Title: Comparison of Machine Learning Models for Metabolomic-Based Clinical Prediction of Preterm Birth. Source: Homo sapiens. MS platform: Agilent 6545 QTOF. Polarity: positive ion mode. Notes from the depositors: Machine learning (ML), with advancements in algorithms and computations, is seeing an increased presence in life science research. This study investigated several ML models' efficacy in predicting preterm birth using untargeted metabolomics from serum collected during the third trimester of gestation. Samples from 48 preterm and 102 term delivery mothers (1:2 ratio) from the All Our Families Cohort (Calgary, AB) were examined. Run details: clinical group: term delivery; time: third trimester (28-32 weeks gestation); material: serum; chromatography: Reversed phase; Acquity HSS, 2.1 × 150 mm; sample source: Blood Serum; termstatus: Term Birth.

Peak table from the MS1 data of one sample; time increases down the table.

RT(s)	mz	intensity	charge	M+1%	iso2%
60	141.069	1.9e3	-	-	-
60	169.058	1.3e3	-	-	-
60	186.148	8.1e2	-	-	-
60	150.112	7.6e2	-	-	-
60	238.079	7.3e2	-	-	-
60	238.118	6.7e2	-	-	-
60	170.079	1.9e3	-	-	-
61	147.076	2.9e3	-	-	-
61	291.104	1.8e3	-	-	-
61	172.040	1.2e3	-	-	-
61	174.095	1.2e3	-	-	-
61	127.072	1.1e3	-	-	-
61	102.091	1.1e3	-	-	-
61	210.073	1.1e3	-	-	-
61	178.107	1.6e3	-	-	-
61	129.065	1.1e3	-	-	-
61	171.076	6.1e2	-	-	-
61	136.075	1.3e3	-	-	-
61	229.119	1.3e3	-	-	-
61	299.196	1.0e3	-	-	-
61	142.047	8.8e2	-	-	-
61	209.090	7.8e2	-	-	-
61	139.050	6.7e2	-	-	-
62	280.138	4.2e3	-	-	-
62	240.083	3.9e3	1	14	-
62	186.112	3.2e3	-	-	-
62	260.113	1.6e3	-	-	-
62	242.100	1.2e3	-	-	-
62	320.157	1.1e3	-	-	-
62	224.089	9.6e2	-	-	-
62	291.067	8.7e2	-	-	-
62	149.100	8.6e2	-	-	-
62	153.064	6.8e2	-	-	-
62	110.071	1.3e3	-	-	-
62	128.070	1.2e3	-	-	-
62	226.116	9.7e2	-	-	-
62	200.110	7.0e2	-	-	-
62	150.058	4.5e3	-	-	-
62	159.027	2.6e3	-	-	-
62	160.097	2.4e3	-	-	-
62	219.083	1.6e3	-	-	-
62	247.078	7.8e2	-	-	-
62	231.083	2.3e3	1	12	-
62	217.118	2.1e3	-	-	-
62	156.063	1.9e3	-	-	-
62	137.047	1.7e3	-	-	-
62	173.042	1.4e3	-	-	-
62	140.031	1.4e3	-	-	-
62	232.118	1.3e3	-	-	-
62	156.076	1.1e3	-	-	-
62	261.093	9.3e2	-	-	-
62	108.044	7.9e2	-	-	-
62	244.079	7.9e2	-	-	-
62	158.091	7.3e2	-	-	-
62	187.109	6.9e2	-	-	-
62	235.072	6.3e2	-	-	-
63	216.098	3.5e3	-	-	-
63	126.055	2.5e3	-	-	-
63	202.107	2.1e3	-	-	-
63	262.127	1.9e3	-	-	-
63	213.122	1.6e3	-	-	-
63	70.064	1.4e3	-	-	-
63	205.049	1.3e3	-	-	-
63	223.082	1.1e3	-	-	-
63	231.046	8.2e2	-	-	-
63	222.096	7.6e2	-	-	-
63	202.082	7.2e2	-	-	-
63	162.076	7.1e2	-	-	-
63	155.052	7.0e2	-	-	-
63	90.054	6.9e2	-	-	-
63	165.056	6.7e2	-	-	-
63	324.127	6.5e2	-	-	-
63	104.070	6.2e2	-	-	-
63	188.128	2.2e3	-	-	-
63	190.107	2.1e3	-	-	-
63	172.096	1.8e3	-	-	-
63	184.058	1.3e3	-	-	-
63	243.083	1.1e3	-	-	-
63	133.031	1.1e3	-	-	-
63	174.113	1.0e3	-	-	-
63	219.046	6.6e2	-	-	-
63	220.117	4.1e3	1	10	-
63	198.074	2.5e3	1	12	-
63	249.036	1.4e3	-	-	-
63	174.013	6.8e2	-	-	-
63	211.068	6.1e2	-	-	-
64	192.086	3.0e3	-	-	-
64	117.073	2.4e3	-	-	-
64	234.066	2.9e3	-	-	-
64	127.047	1.9e3	-	-	-
64	152.031	1.3e3	-	-	-
65	206.102	7.0e2	-	-	-
65	294.153	1.1e3	-	-	-
65	168.063	6.3e2	-	-	-
66	131.053	7.3e2	-	-	-
68	154.047	2.9e3	-	-	-
68	98.984	1.2e3	-	-	-
69	100.075	1.1e3	-	-	-
69	184.948	6.6e2	-	-	-
69	223.048	1.8e3	-	-	-
